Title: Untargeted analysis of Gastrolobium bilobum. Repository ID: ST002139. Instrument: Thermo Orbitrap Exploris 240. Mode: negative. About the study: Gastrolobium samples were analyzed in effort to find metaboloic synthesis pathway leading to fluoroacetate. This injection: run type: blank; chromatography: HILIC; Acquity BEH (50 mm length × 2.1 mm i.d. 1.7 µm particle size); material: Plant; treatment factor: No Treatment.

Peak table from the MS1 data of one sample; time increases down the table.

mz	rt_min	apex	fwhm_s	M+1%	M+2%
184.9844	1.27	3.9e4	6	-	-
144.9919	1.27	3.5e4	1	-	-
318.7377	1.27	3.0e4	2	-	-
188.9494	1.27	3.4e4	3	-	-
188.9331	1.27	1.5e5	31	-	-
186.8641	1.28	6.6e4	6	-	-
63.9926	1.28	4.3e4	5	-	-
199.0070	1.28	2.8e4	1	-	-
201.9969	1.28	5.5e4	2	-	-
148.9391	1.28	2.9e4	3	-	-
210.9835	1.28	3.3e4	1	-	-
178.9041	1.28	3.0e4	1	-	-
174.9263	1.28	2.7e4	4	-	-
199.8500	1.29	6.1e4	5	-	-
202.9289	1.29	4.7e4	6	-	-
225.9780	1.29	3.8e4	2	-	-
169.8341	1.29	3.2e4	4	-	-
338.8592	1.29	9.3e4	5	-	-
284.9316	1.29	5.6e4	2	-	-
301.0155	1.29	3.5e4	3	-	-
372.8081	1.29	3.4e4	3	-	-
185.9472	1.29	3.1e4	2	-	-
66.0097	1.29	1.0e5	1	-	-
227.0588	1.29	6.7e4	2	-	-
240.8709	1.29	4.0e4	3	-	-
249.9421	1.29	3.3e4	3	-	-
216.9441	1.29	1.3e5	3	-	-
206.9154	1.29	9.4e4	2	-	-
161.8846	1.29	5.2e4	8	-	-
165.0225	1.30	1.1e5	26	-	-
238.8701	1.30	3.0e4	1	-	-
182.9992	1.30	4.9e4	3	-	-
223.9087	1.30	4.9e4	3	-	-
140.9860	1.30	3.4e4	1	-	-
156.8948	1.30	2.9e4	1	-	-
362.8752	1.30	1.2e5	4	-	-
227.0539	1.30	6.2e4	4	-	-
188.8878	1.30	4.8e4	5	-	-
273.8914	1.30	4.3e4	1	-	-
143.8652	1.31	1.6e5	23	-	-
273.9182	1.31	3.7e4	1	-	-
161.0457	1.31	3.3e4	1	-	-
307.8560	1.31	1.0e5	10	-	-
227.0609	1.31	5.2e4	3	-	-
162.8346	1.31	3.8e4	5	-	-
354.8435	1.31	3.8e4	2	-	-
297.8691	1.31	3.4e4	1	-	-
144.9918	1.31	2.8e4	1	-	-
263.8894	1.31	6.7e4	3	-	-
335.8621	1.31	5.9e4	4	-	-
160.8376	1.31	4.4e4	5	-	-
221.8425	1.31	3.5e4	3	-	-
190.8884	1.31	8.2e4	2	-	-
259.8162	1.31	5.7e4	2	-	-
215.8686	1.31	5.0e4	8	-	-
182.9196	1.31	4.2e4	2	-	-
121.0394	1.31	4.0e4	2	-	-
142.8966	1.31	3.4e4	1	-	-
162.8358	1.31	3.2e4	2	-	-
160.8388	1.31	2.7e4	2	-	-
255.8222	1.32	1.5e5	3	-	-
226.9092	1.32	1.2e5	13	-	-
195.8553	1.32	8.1e4	4	-	-
122.8944	1.32	4.8e4	5	-	-
240.8552	1.32	4.5e4	1	-	-
82.0285	1.32	4.1e4	3	-	-
217.8777	1.32	4.0e4	2	-	-
207.8368	1.32	3.9e4	1	-	-
357.8804	1.32	3.8e4	3	-	-
135.0425	1.32	3.7e4	4	-	-
210.9836	1.32	3.1e4	1	-	-
332.8043	1.32	2.9e4	1	-	-
257.8192	1.32	1.3e5	3	-	-
261.8924	1.32	1.2e5	6	-	-
197.8522	1.32	9.4e4	6	-	-
145.9417	1.32	6.8e4	3	-	-
317.8303	1.32	6.1e4	5	-	-
194.0530	1.32	4.6e4	1	-	-
340.8546	1.32	3.9e4	2	-	-
299.8659	1.32	3.8e4	2	-	-
403.8316	1.32	3.6e4	1	-	-
327.8592	1.32	3.2e4	1	-	-
167.8368	1.32	2.8e4	3	-	-
340.8364	1.32	1.7e5	19	-	-
177.0629	1.32	1.0e5	2	-	-
159.8868	1.32	8.6e4	17	-	-
281.9500	1.32	7.9e4	8	-	-
176.8174	1.32	5.7e4	10	-	-
488.8068	1.32	3.6e4	1	-	-
366.8572	1.32	9.7e4	15	-	-
195.8945	1.32	5.1e4	7	-	-
162.8935	1.32	4.0e4	7	-	-
342.8364	1.32	3.4e4	6	-	-
199.0067	1.32	3.0e4	2	-	-
216.0876	1.33	4.5e4	2	-	-
68.9958	1.33	9.5e4	5	-	-
199.8868	1.33	2.2e5	14	-	-
159.8787	1.33	9.4e4	10	-	-
209.9191	1.33	4.1e4	1	-	-
178.9043	1.33	3.5e4	2	-	-
351.8670	1.33	2.8e4	1	-	-
348.8591	1.33	8.6e4	7	-	-
251.0205	1.33	4.0e4	1	-	-
227.0571	1.34	7.5e4	2	-	-
290.8536	1.34	4.3e4	4	-	-
390.8375	1.34	4.3e4	2	-	-
398.7947	1.34	2.8e4	1	-	-
316.7391	1.34	9.8e4	2	-	-
271.9213	1.34	7.5e4	8	-	-
484.7898	1.34	5.6e4	11	-	-
318.7372	1.34	5.2e4	2	-	-
166.9937	1.34	4.8e4	10	-	-
337.8613	1.34	4.2e4	13	-	-
148.9390	1.34	3.4e4	1	-	-
377.8134	1.34	3.0e4	1	-	-
135.9709	1.34	2.8e4	2	-	-
145.9308	1.34	2.8e4	1	-	-
203.0748	1.34	3.4e4	3	-	-
388.8414	1.35	1.0e5	13	-	-
331.9325	1.35	6.2e4	12	-	-
217.8655	1.35	3.2e4	2	-	-
338.8411	1.35	4.4e4	14	-	-
144.9918	1.35	4.4e4	5	-	-
366.8709	1.35	3.6e4	3	-	-
68.9958	1.35	8.9e4	1	-	-
364.8722	1.35	7.8e4	7	-	-
262.9761	1.35	5.2e4	10	-	-
177.9032	1.35	5.0e4	7	-	-
327.8592	1.35	3.2e4	1	-	-
294.8305	1.35	4.9e4	1	-	-
160.8375	1.35	4.2e4	1	-	-
135.0425	1.36	4.4e4	1	-	-
180.8129	1.36	3.7e4	3	-	-
80.0016	1.36	4.7e4	5	-	-
185.8454	1.36	3.4e4	3	-	-
162.8345	1.36	3.3e4	1	-	-
184.9843	1.36	3.0e4	2	-	-
189.8639	1.36	5.9e4	1	-	-
79.0176	1.36	3.8e4	1	-	-
472.7613	1.36	3.4e4	1	-	-
165.8366	1.36	3.2e4	4	-	-
153.9000	1.37	1.2e5	13	-	-
241.0721	1.37	8.0e4	2	-	-
225.8974	1.37	7.2e4	6	-	-
231.9382	1.37	5.1e4	1	-	-
355.8489	1.37	3.3e4	1	-	-
203.0755	1.37	3.1e4	1	-	-
240.8709	1.37	2.7e4	1	-	-
248.0800	1.37	2.8e5	2	30	-
326.8301	1.37	1.1e5	8	-	-
497.1671	1.37	9.7e4	2	-	-
178.8152	1.37	8.6e4	10	-	-
337.8434	1.37	6.3e4	6	-	-
555.2207	1.37	5.7e4	2	-	-
277.8765	1.37	4.0e4	7	-	-
187.8885	1.37	3.8e4	1	-	-
482.7894	1.37	8.9e4	12	-	-
229.0007	1.37	4.9e4	1	-	-
155.8971	1.37	4.2e4	13	-	-
217.8655	1.37	3.6e4	1	-	-
221.8426	1.37	3.4e4	4	-	-
182.9991	1.37	4.8e4	2	-	-
390.8704	1.37	3.7e4	3	-	-
357.8802	1.37	3.3e4	4	-	-
185.9473	1.38	4.9e4	2	-	-
377.8132	1.38	4.0e4	3	-	-
199.0066	1.38	3.6e4	1	-	-
316.8008	1.38	3.4e4	1	-	-
387.8425	1.38	7.3e4	13	-	-
488.8078	1.38	3.5e4	2	-	-
249.9424	1.38	3.2e4	4	-	-
385.8452	1.39	6.4e4	3	-	-
354.8435	1.39	4.4e4	3	-	-
334.8635	1.39	4.3e4	6	-	-
190.9236	1.39	3.8e4	1	-	-
187.8500	1.39	3.8e4	1	-	-
240.8707	1.39	3.4e4	1	-	-
332.8047	1.39	2.8e4	2	-	-
184.9929	1.39	5.7e4	4	-	-
264.9472	1.39	4.2e4	6	-	-
218.9649	1.39	4.1e4	1	-	-
240.8554	1.39	3.8e4	5	-	-
184.8898	1.39	3.4e4	3	-	-
260.9163	1.39	3.3e4	3	-	-
342.8359	1.39	6.1e4	2	-	-
209.9189	1.39	3.6e4	3	-	-
248.0800	1.40	2.6e5	1	-	-
486.7659	1.40	1.1e5	7	-	-
378.8103	1.40	7.8e4	6	-	-
137.9867	1.40	3.9e4	4	-	-
323.9004	1.40	3.2e4	2	-	-
132.8711	1.40	4.7e4	2	-	-
169.8343	1.41	3.1e4	2	-	-
184.9843	1.41	4.6e4	2	-	-
117.0195	1.41	4.1e4	3	-	-
68.9958	1.41	1.1e5	4	-	-
404.8463	1.41	8.6e4	13	-	-
138.9069	1.41	5.2e4	11	-	-
210.9837	1.41	4.0e4	4	-	-
551.1985	1.41	3.5e4	1	-	-
